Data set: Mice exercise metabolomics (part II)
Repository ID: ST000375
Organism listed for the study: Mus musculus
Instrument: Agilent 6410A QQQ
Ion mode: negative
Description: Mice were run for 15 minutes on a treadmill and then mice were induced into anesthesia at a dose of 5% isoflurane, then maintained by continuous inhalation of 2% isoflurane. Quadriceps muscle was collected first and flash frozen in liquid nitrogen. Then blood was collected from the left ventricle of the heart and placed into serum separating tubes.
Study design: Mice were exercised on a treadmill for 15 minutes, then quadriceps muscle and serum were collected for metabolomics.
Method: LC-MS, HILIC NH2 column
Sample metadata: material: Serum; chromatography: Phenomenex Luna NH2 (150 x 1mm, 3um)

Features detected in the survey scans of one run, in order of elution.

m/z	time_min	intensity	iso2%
325.024	21.29	9.8e2	-
372.973	21.29	7.9e2	-
395.871	21.29	7.2e2	-
489.283	21.30	9.8e2	-
256.241	21.30	8.6e2	-
477.265	21.30	7.9e2	-
176.985	21.32	1.3e3	-
177.043	21.32	9.3e2	-
290.906	21.32	8.8e2	-
208.072	21.34	1.5e3	-
487.285	21.35	1.3e3	-
329.925	21.35	7.8e2	-
397.868	21.35	7.6e2	-
299.823	21.37	1.2e3	-
372.974	21.37	7.4e2	-
380.909	21.39	1.0e3	-
958.973	21.39	9.7e2	-
395.870	21.39	7.2e2	-
398.863	21.39	6.9e2	-
155.952	21.40	1.4e3	-
276.934	21.40	1.4e3	-
193.057	21.40	9.5e2	-
260.921	21.42	1.0e3	-
255.826	21.42	9.0e2	-
233.044	21.44	1.3e3	-
191.026	21.44	7.6e2	-
249.043	21.45	1.1e3	-
134.976	21.45	9.9e2	-
141.018	21.45	8.9e2	-
257.822	21.45	8.4e2	-
350.867	21.47	9.1e2	-
156.951	21.50	1.6e3	-
196.912	21.50	1.1e3	-
219.847	21.52	7.3e2	-
209.073	21.52	7.1e2	-
122.973	21.54	1.3e3	-
138.975	21.54	7.2e2	-
214.921	21.55	1.5e3	-
285.107	21.55	1.4e3	-
272.890	21.55	1.3e3	-
289.916	21.55	9.1e2	-
141.023	21.55	8.8e2	-
439.878	21.55	8.4e2	-
255.830	21.55	8.2e2	-
313.913	21.60	1.4e3	-
193.058	21.60	1.1e3	-
212.936	21.60	7.1e2	-
233.047	21.62	1.3e3	-
186.976	21.62	1.1e3	-
313.909	21.62	1.0e3	-
290.903	21.62	8.6e2	-
219.851	21.62	7.7e2	-
141.020	21.64	1.1e3	-
358.880	21.64	8.1e2	-
115.079	21.65	9.7e2	-
196.908	21.67	1.3e3	-
98.958	21.67	7.8e2	-
198.961	21.70	1.3e3	-
171.142	21.70	1.0e3	-
350.861	21.70	8.6e2	-
253.023	21.70	8.1e2	-
372.968	21.70	7.9e2	-
489.285	21.74	9.2e2	-
191.023	21.74	7.7e2	-
314.910	21.75	1.7e3	-
121.034	21.75	9.8e2	-
256.239	21.75	7.8e2	-
1031.978	21.75	7.2e2	-
122.972	21.77	1.0e3	-
518.851	21.77	9.0e2	-
254.963	21.77	8.1e2	-
176.984	21.79	1.1e3	-
449.290	21.79	1.0e3	-
358.887	21.79	7.9e2	-
260.924	21.80	1.3e3	-
325.024	21.82	9.5e2	-
293.893	21.82	8.8e2	-
253.019	21.82	7.5e2	-
370.873	21.82	7.4e2	-
174.062	21.82	7.0e2	-
259.927	21.84	1.6e3	-
285.102	21.85	1.4e3	-
233.044	21.85	1.4e3	-
350.859	21.85	7.4e2	-
372.972	21.87	7.5e2	-
287.917	21.89	1.8e3	-
214.917	21.89	1.7e3	-
316.886	21.89	8.2e2	-
398.863	21.89	7.5e2	-
442.869	21.89	7.4e2	-
196.908	21.90	1.5e3	-
261.062	21.90	8.8e2	-
98.955	21.90	8.5e2	-
121.030	21.90	7.0e2	-
138.941	21.90	6.9e2	-
414.877	21.92	7.2e2	-
331.920	21.94	8.4e2	-
268.905	21.94	8.3e2	-
157.127	21.95	1.6e3	-
249.040	21.95	1.2e3	-
